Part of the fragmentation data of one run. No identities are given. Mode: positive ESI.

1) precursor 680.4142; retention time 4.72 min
59.064:83 60.084:8 453.119:5 509.186:18 565.251:13 621.311:100 622.314:10 678.212:10

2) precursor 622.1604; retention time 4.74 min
215.143:6 223.052:31 224.055:11 271.207:11 272.209:9 279.114:22 280.118:11 335.177:16 336.181:16 397.059:7 433.156:10 434.156:9 453.124:28 454.127:29 509.185:60 510.189:100 565.248:34 566.252:75

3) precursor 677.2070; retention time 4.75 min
616.156:11 617.181:100

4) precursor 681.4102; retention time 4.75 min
223.052:8 271.206:9 279.115:11 335.177:16 453.123:17 509.185:49 565.248:50 621.310:100

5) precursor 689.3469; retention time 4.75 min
69.048:13 215.142:6 223.052:26 241.064:12 243.177:7 271.203:16 279.115:21 297.126:5 335.177:14 397.062:18 453.122:57 509.186:100 565.248:32 621.312:16 689.346:66

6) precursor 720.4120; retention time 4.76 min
100.113:9 184.073:11 185.074:1 367.107:2 422.141:1 509.185:1 509.194:1 548.138:1 565.251:1 621.313:12 622.179:1 644.305:1 660.260:1 678.280:1 702.558:2 718.122:2 720.418:100

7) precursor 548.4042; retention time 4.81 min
155.009:1 195.039:2 257.218:1 265.105:1 331.256:3 376.395:18 394.405:9 394.438:1 427.012:1 428.013:1 433.183:2 474.370:4 513.419:3 530.401:13 546.665:1 546.688:1 548.406:100

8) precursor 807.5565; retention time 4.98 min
184.072:92 308.291:23 747.324:21 747.470:21 748.504:7 772.531:14 789.550:32 789.573:37 790.549:100

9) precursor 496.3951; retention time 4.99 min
121.100:8 125.059:17 153.056:14 184.073:17 259.067:15 274.219:12 317.314:33 335.334:54 376.329:18 382.330:11 419.356:70 420.354:100 422.371:15 436.025:11 436.068:15 436.349:11 455.314:68 479.374:17

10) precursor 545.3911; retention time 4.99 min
59.064:100 195.036:32 324.913:41 485.064:25 545.397:89

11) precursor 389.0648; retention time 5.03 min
116.969:32 134.979:5 195.036:100 371.055:16 389.065:5

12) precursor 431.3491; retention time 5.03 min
116.969:22 134.977:4 167.070:5 195.035:75 237.083:100 431.353:31

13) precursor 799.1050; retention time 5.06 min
217.016:29 411.047:100 515.455:5 587.060:14 605.069:23 605.087:8 639.439:15 697.531:21 698.525:5 702.012:15 780.550:6 781.069:15 795.490:6 799.116:14

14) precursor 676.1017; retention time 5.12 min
125.001:5 184.074:100 616.176:6 657.540:4

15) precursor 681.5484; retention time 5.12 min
271.214:2 453.117:2 468.473:2 474.459:2 492.474:2 498.483:22 509.186:10 565.250:7 621.277:3 621.309:23 621.341:3 622.475:38 639.332:2 681.551:100

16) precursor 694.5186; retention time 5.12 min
184.073:1 236.240:1 264.293:2 448.791:2 474.464:10 492.477:10 492.513:1 579.539:23 624.404:2 654.409:2 654.444:1 662.450:1 664.987:6 692.341:1 694.515:100

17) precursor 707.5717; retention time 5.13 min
184.073:41 707.561:100

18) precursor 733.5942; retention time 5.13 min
184.073:42 414.303:7 675.541:100 733.585:34

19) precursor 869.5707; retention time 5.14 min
184.074:25 675.539:100 869.563:24

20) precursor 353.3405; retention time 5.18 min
69.072:44 127.088:6 146.874:19 148.888:19 195.038:7 232.982:91 250.994:6 285.279:12 293.004:70 353.342:100

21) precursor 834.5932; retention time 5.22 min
184.073:28 236.237:11 264.268:6 474.466:9 492.477:45 510.483:6 510.505:2 654.542:3 664.467:4 723.541:9 775.491:5 776.529:7 776.581:3 816.581:55 834.593:100

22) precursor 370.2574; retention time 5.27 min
79.056:3 81.074:3 83.089:4 86.103:2 118.923:5 162.950:48 166.064:3 180.954:4 222.014:5 262.250:23 294.202:19 361.249:33 370.257:100

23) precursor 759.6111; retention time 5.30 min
184.074:30 701.557:100

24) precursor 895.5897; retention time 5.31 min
184.073:21 701.558:100 895.584:16

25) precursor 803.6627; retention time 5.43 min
184.073:50 185.079:3 598.497:3 619.462:4 620.473:27 743.451:3 743.478:4 744.429:2 744.464:34 801.070:2 803.663:100

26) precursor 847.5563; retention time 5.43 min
184.074:29 205.161:7 219.170:7 219.183:7 552.351:23 580.340:6 606.270:6 630.319:5 664.574:6 770.478:8 770.515:44 774.483:11 787.525:55 788.553:5 817.505:5 830.531:8 830.562:10 847.550:100

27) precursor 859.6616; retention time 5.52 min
86.099:1 184.072:11 502.333:2 572.470:1 711.545:1 762.521:1 777.536:3 799.490:2 859.662:100

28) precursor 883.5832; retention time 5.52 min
184.073:23 689.557:100 883.593:30

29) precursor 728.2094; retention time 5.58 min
125.000:6 166.066:7 184.073:100

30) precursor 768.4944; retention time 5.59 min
162.956:2 184.073:12 310.308:5 585.425:1 709.414:16 766.125:1 768.493:100

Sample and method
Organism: Homo sapiens
Run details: method: QTOF positive mode; material: plasma
Data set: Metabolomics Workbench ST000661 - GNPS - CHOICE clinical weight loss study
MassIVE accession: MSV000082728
